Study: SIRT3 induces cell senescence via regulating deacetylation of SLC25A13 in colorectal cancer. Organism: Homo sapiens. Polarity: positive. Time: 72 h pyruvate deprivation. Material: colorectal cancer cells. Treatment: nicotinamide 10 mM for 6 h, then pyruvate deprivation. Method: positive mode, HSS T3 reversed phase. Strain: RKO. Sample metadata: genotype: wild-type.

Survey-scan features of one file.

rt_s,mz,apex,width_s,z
5,84.0810,7.5e7,9,-
12,84.0810,7.3e7,4,-
14,84.0810,7.1e7,5,-
14,89.0599,2.1e7,16,-
19,101.0961,5.7e6,62,-
22,89.0599,2.1e7,8,-
25,84.0810,6.8e7,23,-
25,135.9447,7.6e6,6,-
28,89.0599,2.2e7,20,-
30,135.9447,1.1e7,5,-
39,141.9579,9.9e6,19,-
41,135.9447,8.8e6,9,-
43,84.0810,6.3e7,17,-
45,135.9448,9.4e6,5,-
48,89.0599,2.1e7,12,-
53,135.9448,8.9e6,6,-
54,84.0811,5.3e7,5,-
58,135.9448,1.1e7,11,-
58,153.9552,6.4e6,43,-
60,86.9929,2.2e7,2,-
60,110.0085,1.9e7,3,-
60,107.0007,9.3e6,3,-
61,105.0032,6.6e7,4,-
64,128.0188,1.3e8,7,1
64,105.0032,1.1e8,3,1
64,110.0085,3.5e7,4,1
64,151.0346,2.2e7,7,1
64,129.0196,1.7e7,6,1
64,123.0135,1.6e7,6,1
64,146.0292,1.6e7,7,1
64,106.0040,1.5e7,6,1
64,132.9977,1.4e7,6,1
64,100.0244,1.3e7,7,1
64,82.5374,1.3e7,7,-
64,145.0339,1.1e7,7,1
64,161.0287,7.4e6,7,1
64,88.9904,7.0e6,6,-
64,82.0141,6.9e6,7,-
64,87.9937,6.5e6,6,1
64,147.0495,4.9e6,6,1
